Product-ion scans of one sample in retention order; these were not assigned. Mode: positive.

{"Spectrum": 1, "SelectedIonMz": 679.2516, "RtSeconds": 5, "peaks": [[337.1058, 49], [338.1109, 10], [365.1368, 100], [366.1404, 21], [367.1364, 3]]}

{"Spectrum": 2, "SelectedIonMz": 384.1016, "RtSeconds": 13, "peaks": [[105.0345, 28], [149.0616, 100], [150.0647, 10], [151.0676, 3], [181.0379, 10], [199.0476, 13], [200.0457, 5], [201.0453, 4], [203.0568, 4], [218.9828, 9], [225.0624, 11], [226.0663, 5], [227.0571, 5], [231.0047, 3], [233.0022, 3], [250.9490, 3], [253.0613, 6], [269.0850, 3], [311.0144, 3], [355.1079, 13], [356.1037, 4], [384.0991, 5]]}

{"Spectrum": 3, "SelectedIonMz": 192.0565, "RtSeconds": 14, "peaks": [[85.0304, 20], [97.0305, 11], [101.0074, 24], [113.0084, 33], [119.0203, 83], [120.0235, 14], [127.0351, 10], [131.0205, 72], [133.0123, 10], [133.0369, 13], [137.0295, 19], [139.0247, 11], [143.0211, 51], [145.0342, 25], [149.0312, 39], [155.0190, 62], [157.0355, 27], [161.0302, 47], [167.0235, 11], [173.0313, 100], [175.0276, 12], [185.0300, 28]]}

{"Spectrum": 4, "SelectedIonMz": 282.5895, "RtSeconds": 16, "peaks": [[111.0292, 14], [116.9868, 12], [119.0194, 17], [127.0402, 16], [129.0294, 17], [131.0192, 13], [132.0362, 16], [138.0373, 13], [143.0194, 33], [145.0511, 12], [147.0411, 22], [155.0202, 38], [161.0305, 46], [167.0204, 16], [173.0314, 100], [174.0350, 13], [175.0289, 14], [183.0508, 32], [185.0303, 51], [192.0562, 25], [203.0418, 24], [221.0524, 25]]}

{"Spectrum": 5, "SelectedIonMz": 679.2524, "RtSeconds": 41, "peaks": [[337.1068, 44], [338.1104, 11], [365.1375, 100], [366.1414, 23], [367.1469, 2]]}

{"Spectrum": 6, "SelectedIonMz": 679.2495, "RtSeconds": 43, "peaks": [[337.1057, 46], [338.1102, 12], [365.1370, 100], [366.1401, 21], [367.1442, 3]]}

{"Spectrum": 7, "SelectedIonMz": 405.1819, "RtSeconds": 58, "peaks": [[105.0350, 3], [143.1107, 4], [149.0618, 4], [199.0658, 31], [217.0764, 100], [218.0817, 5], [227.0626, 7], [235.0861, 26], [236.0872, 3], [245.0710, 60], [246.0733, 7], [263.0818, 33], [264.0835, 3], [323.1510, 3], [341.1611, 4]]}

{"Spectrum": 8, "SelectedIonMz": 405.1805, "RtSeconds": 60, "peaks": [[105.0324, 4], [149.0593, 6], [163.0792, 5], [181.0517, 7], [199.0660, 43], [200.0692, 6], [217.0759, 100], [218.0840, 6], [235.0453, 4], [235.0880, 37], [245.0701, 66], [246.0758, 6], [263.0829, 40], [341.1635, 8]]}

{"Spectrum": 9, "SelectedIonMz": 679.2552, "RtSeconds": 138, "peaks": [[337.1067, 61], [338.1098, 12], [339.1174, 3], [365.1395, 100], [366.1422, 23], [367.1441, 4]]}

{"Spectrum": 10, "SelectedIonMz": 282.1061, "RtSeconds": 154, "peaks": [[92.0516, 31], [108.0465, 44], [109.0502, 28], [122.0739, 5], [123.0767, 9], [124.0889, 100], [125.0899, 54], [153.0553, 7], [154.0641, 6], [156.0135, 35], [157.0172, 35], [158.0109, 15], [185.0845, 7], [186.0359, 7], [188.0308, 6], [189.0149, 6], [204.0461, 42], [205.0494, 44], [206.0437, 22], [213.1179, 9], [214.1174, 13], [280.0951, 14]]}

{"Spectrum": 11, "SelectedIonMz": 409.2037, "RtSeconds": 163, "peaks": [[217.0780, 6], [261.0574, 8], [347.1701, 7], [391.1973, 100], [392.2025, 17], [407.1917, 13], [409.2042, 95]]}

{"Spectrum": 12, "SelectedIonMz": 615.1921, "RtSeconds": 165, "peaks": [[301.0730, 15], [337.1074, 100], [338.1126, 21], [339.1063, 4]]}

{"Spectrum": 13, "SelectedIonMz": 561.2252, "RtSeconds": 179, "peaks": [[213.0461, 11], [231.0567, 33], [232.0620, 4], [249.0673, 70], [250.0705, 7], [267.0784, 2], [337.1076, 5], [387.1367, 100], [388.1416, 18], [389.1397, 4], [405.1458, 4], [527.1627, 2]]}

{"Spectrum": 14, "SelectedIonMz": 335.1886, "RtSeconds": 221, "peaks": [[105.0359, 56], [106.0398, 5], [145.0198, 6], [149.0631, 16], [150.0659, 3], [160.9937, 7], [163.0310, 14], [179.0053, 17], [181.0420, 12], [197.0163, 31], [198.0181, 3], [207.0582, 13], [215.0268, 51], [216.0297, 4], [225.0688, 7], [230.0744, 100], [231.0763, 4], [249.0478, 6], [267.0588, 28], [268.0623, 4], [285.0695, 44], [286.0729, 5]]}

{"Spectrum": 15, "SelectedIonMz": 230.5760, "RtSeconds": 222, "peaks": [[77.0412, 7], [95.0516, 10], [105.0363, 100], [106.0392, 11], [117.0051, 3], [137.0149, 3], [149.0629, 61], [150.0667, 10], [160.9937, 10], [163.0309, 4], [179.0051, 26], [181.0412, 2], [197.0161, 46], [198.0191, 4], [215.0268, 70], [216.0299, 6]]}

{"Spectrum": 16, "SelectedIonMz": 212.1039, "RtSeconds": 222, "peaks": [[77.0406, 4], [95.0515, 9], [105.0361, 100], [106.0395, 10], [149.0627, 56], [150.0665, 7]]}

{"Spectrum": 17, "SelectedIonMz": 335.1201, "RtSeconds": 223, "peaks": [[105.0361, 72], [106.0390, 6], [145.0206, 9], [149.0631, 19], [150.0654, 4], [160.9945, 9], [163.0309, 19], [179.0056, 21], [181.0418, 13], [197.0161, 35], [207.0585, 15], [215.0267, 59], [216.0313, 5], [225.0684, 9], [230.0744, 100], [231.0765, 5], [233.0360, 4], [249.0479, 7], [267.0592, 32], [268.0623, 4], [285.0696, 50], [286.0735, 5]]}

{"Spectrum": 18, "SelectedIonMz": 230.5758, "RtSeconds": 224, "peaks": [[77.0412, 6], [95.0517, 10], [105.0358, 100], [106.0397, 12], [149.0627, 55], [150.0665, 10], [160.9938, 11], [163.0318, 3], [179.0048, 22], [180.0092, 3], [181.0410, 3], [197.0162, 43], [198.0197, 4], [215.0269, 62], [216.0300, 4]]}

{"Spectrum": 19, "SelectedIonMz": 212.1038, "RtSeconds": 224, "peaks": [[77.0407, 4], [95.0516, 9], [105.0361, 100], [106.0396, 10], [149.0627, 58], [150.0661, 7]]}

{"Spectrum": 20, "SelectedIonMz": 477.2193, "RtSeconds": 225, "peaks": [[149.0648, 6], [197.0641, 4], [199.0784, 13], [211.0796, 28], [213.0955, 10], [223.0794, 28], [224.0831, 5], [225.0953, 9], [233.0864, 8], [237.0956, 40], [238.0976, 11], [239.0044, 4], [250.1041, 4], [251.1109, 19], [261.1304, 14], [265.1460, 13], [267.1602, 10], [279.1424, 100], [280.1467, 20], [283.0313, 8], [297.1538, 92], [298.1564, 22]]}

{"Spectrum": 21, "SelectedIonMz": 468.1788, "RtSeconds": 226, "peaks": [[105.0353, 29], [149.0642, 14], [177.0123, 11], [186.0649, 22], [195.0714, 29], [215.0251, 13], [215.0614, 22], [222.0783, 11], [228.0757, 11], [233.0844, 12], [258.0898, 23], [261.1158, 18], [267.0591, 16], [267.0926, 32], [273.1011, 18], [279.1411, 15], [282.1075, 28], [285.0695, 21], [353.1136, 15], [363.1321, 100], [364.1395, 12], [371.1243, 22]]}

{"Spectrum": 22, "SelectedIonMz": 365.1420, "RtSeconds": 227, "peaks": [[98.9791, 13], [105.0350, 33], [131.0890, 18], [149.0608, 15], [158.0353, 14], [163.0304, 14], [181.0491, 20], [186.0632, 23], [195.0716, 37], [197.0169, 23], [199.0779, 15], [215.0295, 33], [249.1524, 13], [251.1310, 39], [267.0579, 13], [285.0661, 18], [335.0992, 14], [349.2040, 100], [353.1111, 29], [354.1252, 13], [363.1818, 25], [365.1459, 85]]}

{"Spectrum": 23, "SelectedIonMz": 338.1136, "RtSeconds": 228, "peaks": [[105.0366, 50], [133.1034, 25], [179.0043, 23], [195.0697, 20], [197.0154, 65], [215.0271, 95], [216.0271, 22], [221.0802, 31], [230.0715, 20], [231.1104, 21], [267.0556, 44], [285.0734, 28], [336.1963, 49], [338.1157, 100]]}

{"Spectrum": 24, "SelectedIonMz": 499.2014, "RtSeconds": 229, "peaks": [[151.0416, 35], [153.0591, 6], [185.0876, 9], [209.0739, 9], [215.0289, 6], [217.0907, 4], [233.0808, 12], [263.0891, 4], [267.0602, 4], [289.1077, 16], [289.1473, 12], [291.1248, 5], [291.1620, 5], [293.1366, 7], [469.2567, 7], [471.2513, 4], [497.2363, 4], [497.2809, 6], [499.1989, 100]]}

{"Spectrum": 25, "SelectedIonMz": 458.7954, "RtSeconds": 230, "peaks": [[89.0621, 13], [133.0891, 23], [177.1193, 8], [181.1271, 5], [232.0784, 9], [233.0828, 100], [234.0869, 7], [249.1496, 25], [251.1643, 9], [457.2289, 10]]}

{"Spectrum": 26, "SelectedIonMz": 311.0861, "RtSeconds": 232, "peaks": [[92.0518, 19], [105.0362, 3], [108.0467, 35], [109.0497, 2], [110.0624, 3], [125.0595, 3], [127.0528, 5], [141.0567, 3], [149.0630, 9], [154.0653, 11], [155.0720, 10], [156.0145, 39], [156.0797, 100], [157.0183, 2], [157.0830, 7], [173.0619, 9], [218.0275, 7], [230.0827, 4], [245.1068, 11], [311.0863, 20]]}

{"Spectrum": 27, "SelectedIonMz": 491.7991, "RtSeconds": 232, "peaks": [[89.0608, 80], [102.0697, 20], [124.0822, 21], [133.0540, 18], [133.0883, 100], [144.0811, 50], [166.0950, 42], [177.1159, 69], [215.0264, 18], [233.0810, 50], [265.1487, 18], [267.1597, 24], [279.1579, 28], [281.1752, 20], [283.0854, 18], [285.0664, 30], [301.1016, 55], [302.1077, 22], [489.2542, 20]]}

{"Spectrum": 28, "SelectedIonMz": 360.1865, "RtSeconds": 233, "peaks": [[95.0856, 4], [105.0356, 71], [106.0406, 7], [151.0790, 4], [163.0787, 100], [164.0806, 14], [165.0875, 4], [167.0770, 8], [209.0738, 5], [215.0173, 4]]}

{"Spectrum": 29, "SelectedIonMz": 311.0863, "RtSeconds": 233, "peaks": [[92.0512, 16], [105.0358, 8], [108.0471, 40], [109.0510, 3], [110.0618, 3], [125.0615, 5], [127.0519, 5], [141.0563, 5], [149.0631, 28], [154.0638, 11], [155.0724, 9], [156.0142, 40], [156.0799, 100], [157.0820, 5], [173.0614, 8], [197.0178, 2], [211.0776, 2], [218.0260, 7], [230.0826, 7], [245.1085, 13], [309.1723, 5], [311.0845, 18]]}

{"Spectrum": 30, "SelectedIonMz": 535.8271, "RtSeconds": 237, "peaks": [[89.0614, 47], [122.0694, 10], [124.0804, 8], [133.0885, 100], [134.0916, 13], [144.0797, 36], [166.0926, 28], [177.1148, 27], [188.1078, 13], [221.1420, 18], [323.1465, 14], [323.1931, 11], [337.1092, 37], [338.1118, 9], [399.0808, 11], [533.2862, 17]]}

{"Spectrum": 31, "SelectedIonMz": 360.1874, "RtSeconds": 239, "peaks": [[105.0350, 61], [106.0392, 4], [125.1015, 4], [163.0785, 100], [164.0803, 7], [165.0938, 4], [183.1069, 4], [223.1374, 4], [259.0861, 5]]}

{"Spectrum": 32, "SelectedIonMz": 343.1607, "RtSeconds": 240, "peaks": [[95.0523, 3], [99.0482, 4], [105.0018, 4], [105.0358, 87], [106.0396, 5], [109.0688, 4], [121.0679, 3], [135.0841, 4], [137.1012, 3], [149.1020, 4], [155.1080, 3], [163.0792, 100], [164.0846, 10], [165.0877, 4], [179.0053, 4], [179.1120, 3], [197.0146, 4], [207.1055, 3], [215.0247, 3]]}

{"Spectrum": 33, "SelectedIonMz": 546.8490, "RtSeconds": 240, "peaks": [[89.0613, 3], [133.0880, 6], [233.0828, 15], [335.1859, 3], [337.1110, 100], [338.1136, 18], [339.1154, 3]]}

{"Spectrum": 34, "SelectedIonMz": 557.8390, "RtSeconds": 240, "peaks": [[89.0618, 62], [124.0848, 24], [133.0892, 100], [144.0815, 18], [149.0628, 44], [166.0937, 13], [177.1151, 73], [221.1432, 29], [233.0823, 23], [259.0917, 20], [277.1002, 36], [283.1384, 13], [285.0706, 13], [331.1615, 16], [333.1699, 17], [335.1886, 27], [337.1064, 40], [349.1308, 12], [349.1702, 25], [351.1806, 25], [555.1973, 40]]}

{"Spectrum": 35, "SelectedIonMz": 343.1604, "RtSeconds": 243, "peaks": [[95.0889, 4], [105.0355, 84], [106.0388, 7], [145.1049, 5], [153.0962, 6], [163.0787, 100], [164.0836, 17], [165.0862, 4], [215.0248, 5]]}

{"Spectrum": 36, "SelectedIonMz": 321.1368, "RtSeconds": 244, "peaks": [[215.0311, 24], [259.0983, 23], [305.1829, 34], [319.1609, 20], [319.1949, 20], [321.1382, 100]]}

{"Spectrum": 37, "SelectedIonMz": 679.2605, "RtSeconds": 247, "peaks": [[335.1879, 2], [337.1124, 49], [338.1139, 12], [363.1865, 5], [365.1429, 100], [365.1963, 6], [366.1465, 26], [367.1470, 4], [367.1811, 3], [367.2134, 3], [631.2188, 3]]}

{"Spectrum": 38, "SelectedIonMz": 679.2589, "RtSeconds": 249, "peaks": [[335.1930, 3], [337.1112, 63], [338.1121, 10], [339.1127, 2], [363.1807, 7], [363.2181, 2], [364.1788, 2], [365.1436, 100], [366.1458, 25], [367.1510, 3], [367.2192, 3], [631.2124, 2]]}

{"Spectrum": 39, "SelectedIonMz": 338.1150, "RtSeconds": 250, "peaks": [[123.0487, 23], [149.0608, 30], [179.0023, 26], [197.0176, 25], [215.0268, 41], [336.1941, 41], [338.1140, 100]]}

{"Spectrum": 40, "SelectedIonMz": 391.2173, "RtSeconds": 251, "peaks": [[125.0996, 5], [231.0512, 4], [251.1293, 5], [333.1562, 4], [373.2040, 8], [389.2045, 10], [389.2561, 100], [391.2135, 52]]}

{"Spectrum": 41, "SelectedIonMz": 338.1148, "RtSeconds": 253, "peaks": [[107.0528, 22], [135.0813, 36], [145.1078, 21], [149.0599, 20], [247.0887, 23], [336.1930, 37], [338.1161, 100]]}

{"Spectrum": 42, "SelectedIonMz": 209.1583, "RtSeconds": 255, "peaks": [[77.0398, 3], [95.0524, 13], [105.0120, 4], [105.0366, 100], [149.0626, 56]]}

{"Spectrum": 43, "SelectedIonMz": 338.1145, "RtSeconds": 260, "peaks": [[105.0374, 7], [125.0617, 6], [197.0136, 6], [335.1895, 29], [336.1351, 6], [336.1939, 100], [338.1134, 31]]}

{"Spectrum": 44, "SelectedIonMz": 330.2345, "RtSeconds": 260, "peaks": [[105.0368, 20], [106.0388, 2], [125.0621, 6], [149.0635, 100], [149.0993, 4], [150.0668, 6], [163.1143, 4], [191.1122, 3], [209.1228, 15], [295.1987, 2]]}

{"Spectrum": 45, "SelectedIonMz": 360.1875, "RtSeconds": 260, "peaks": [[105.0361, 87], [106.0382, 6], [149.0637, 6], [163.0788, 100], [164.0825, 11], [209.1205, 9], [210.1267, 6], [215.0259, 6], [295.1959, 5]]}

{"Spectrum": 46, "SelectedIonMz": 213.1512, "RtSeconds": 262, "peaks": [[77.0422, 4], [95.0523, 12], [105.0365, 100], [106.0402, 10], [149.0630, 48], [150.0646, 7]]}

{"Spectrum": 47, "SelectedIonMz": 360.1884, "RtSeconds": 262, "peaks": [[105.0362, 75], [106.0400, 4], [135.0864, 5], [149.0616, 5], [159.1199, 5], [163.0792, 100], [164.0819, 8], [209.1197, 5]]}

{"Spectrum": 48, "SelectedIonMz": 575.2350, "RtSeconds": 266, "peaks": [[261.1149, 33], [262.1190, 6], [335.1897, 3], [337.1114, 100], [338.1154, 20], [339.1177, 2], [365.1447, 6]]}

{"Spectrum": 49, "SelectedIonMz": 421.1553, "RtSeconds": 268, "peaks": [[107.0894, 1], [111.0811, 1], [123.0808, 2], [147.1199, 1], [149.0610, 2], [149.1373, 1], [153.0013, 1], [180.9962, 2], [215.0266, 2], [233.0780, 1], [269.1778, 1], [277.2250, 1], [333.0995, 1], [419.2471, 9], [421.1555, 100]]}

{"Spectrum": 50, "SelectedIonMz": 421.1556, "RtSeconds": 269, "peaks": [[93.0724, 2], [95.0875, 2], [149.0632, 3], [149.1364, 3], [151.1154, 2], [162.9815, 2], [163.0766, 2], [177.1332, 2], [180.9906, 4], [201.0463, 1], [219.0642, 2], [221.0791, 2], [227.1357, 2], [251.1297, 1], [269.1810, 5], [277.2222, 3], [333.1102, 3], [335.1919, 2], [419.2482, 17], [421.1560, 100]]}

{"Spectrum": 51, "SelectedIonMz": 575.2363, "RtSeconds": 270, "peaks": [[261.1156, 43], [262.1197, 8], [337.1115, 100], [338.1154, 22], [339.1171, 3], [365.1456, 2]]}

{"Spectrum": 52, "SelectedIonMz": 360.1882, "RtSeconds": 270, "peaks": [[105.0360, 58], [106.0373, 7], [161.0009, 5], [163.0791, 100], [163.1155, 6], [164.0820, 12], [165.0923, 5], [179.0047, 5], [191.0661, 5], [197.0162, 12], [215.0266, 14], [258.1053, 29], [295.0917, 7]]}

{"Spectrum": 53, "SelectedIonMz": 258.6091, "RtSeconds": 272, "peaks": [[95.0523, 6], [105.0365, 100], [106.0401, 10], [133.0211, 2], [160.9951, 8], [163.0796, 37], [164.0824, 5], [179.0058, 17], [197.0179, 33], [198.0211, 3], [209.0726, 2], [211.0332, 2], [215.0278, 47], [216.0337, 4], [229.0442, 3], [233.0379, 3]]}

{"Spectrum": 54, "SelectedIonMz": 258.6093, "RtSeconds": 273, "peaks": [[95.0514, 4], [105.0363, 100], [106.0403, 11], [133.0214, 2], [160.9955, 6], [163.0791, 29], [164.0825, 6], [179.0059, 14], [197.0159, 27], [198.0210, 3], [211.0346, 3], [215.0276, 39], [216.0307, 3], [229.0452, 3], [233.0388, 2]]}

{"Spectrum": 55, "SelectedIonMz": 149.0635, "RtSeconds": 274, "peaks": [[77.0410, 13], [95.0522, 34], [105.0107, 4], [105.0391, 100], [106.0378, 11], [149.0638, 16]]}

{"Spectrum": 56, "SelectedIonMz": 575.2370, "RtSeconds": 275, "peaks": [[261.1160, 47], [262.1195, 8], [337.1120, 100], [338.1156, 19], [339.1185, 3]]}

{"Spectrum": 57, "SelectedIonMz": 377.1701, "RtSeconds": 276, "peaks": [[105.0366, 16], [145.0737, 6], [160.9953, 7], [173.0540, 3], [179.0066, 19], [191.0640, 10], [197.0176, 36], [197.0881, 23], [198.0197, 3], [206.0935, 11], [209.0741, 10], [215.0283, 57], [216.0322, 5], [233.0402, 4], [255.0588, 5], [258.1077, 100], [259.1100, 5], [277.0818, 7], [295.0921, 42], [296.0959, 6], [313.1036, 24], [314.1077, 4]]}

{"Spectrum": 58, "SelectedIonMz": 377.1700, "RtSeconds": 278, "peaks": [[105.0357, 23], [145.0740, 8], [149.0640, 4], [160.9958, 13], [179.0065, 20], [191.0643, 12], [197.0175, 41], [197.0884, 26], [206.0930, 15], [209.0736, 11], [215.0283, 66], [216.0346, 5], [233.0396, 5], [255.0618, 5], [258.1078, 100], [259.1118, 5], [277.0835, 8], [289.1401, 4], [295.0924, 46], [296.0948, 6], [313.1036, 32], [314.1080, 3]]}

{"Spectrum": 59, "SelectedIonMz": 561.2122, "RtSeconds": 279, "peaks": [[160.9962, 3], [179.0067, 8], [197.0176, 18], [215.0279, 29], [237.0503, 4], [255.0617, 8], [261.1160, 16], [277.0840, 6], [295.0926, 40], [296.0937, 5], [313.1035, 39], [314.1069, 11], [321.1489, 3], [321.1745, 6], [323.0886, 100], [323.1901, 3], [324.0912, 16], [325.2126, 3], [341.0973, 64], [342.0987, 11], [515.2022, 4], [559.3378, 3]]}

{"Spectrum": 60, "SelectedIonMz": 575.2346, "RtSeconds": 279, "peaks": [[259.0999, 2], [261.1159, 56], [262.1193, 9], [337.1121, 100], [338.1169, 21], [339.1179, 3]]}

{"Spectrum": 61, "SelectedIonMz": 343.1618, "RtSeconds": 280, "peaks": [[95.0537, 5], [105.0360, 73], [106.0405, 6], [123.0807, 5], [125.1001, 4], [135.0784, 4], [145.1057, 4], [149.0660, 8], [149.0976, 4], [163.0803, 100], [164.0822, 7], [245.0777, 4], [247.0920, 5], [287.1260, 13], [291.1957, 5]]}

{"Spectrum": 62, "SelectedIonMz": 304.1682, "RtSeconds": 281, "peaks": [[105.0364, 24], [160.9955, 9], [171.0372, 7], [179.0064, 26], [191.0607, 18], [197.0179, 57], [199.0711, 8], [203.0643, 7], [209.0743, 7], [213.0859, 13], [215.0281, 100], [216.0309, 7], [217.0829, 9], [229.0810, 17], [231.0964, 15], [247.0903, 17], [248.0949, 12], [251.1048, 12], [269.1130, 40], [271.1310, 12], [287.1236, 57], [295.0947, 16]]}

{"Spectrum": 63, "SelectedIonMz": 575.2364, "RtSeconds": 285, "peaks": [[259.1000, 9], [261.1161, 53], [262.1188, 6], [337.1124, 100], [338.1152, 24], [339.1180, 3], [365.1436, 7], [369.2018, 2]]}

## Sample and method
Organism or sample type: Homo sapiens
Acquired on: maXis
Preparation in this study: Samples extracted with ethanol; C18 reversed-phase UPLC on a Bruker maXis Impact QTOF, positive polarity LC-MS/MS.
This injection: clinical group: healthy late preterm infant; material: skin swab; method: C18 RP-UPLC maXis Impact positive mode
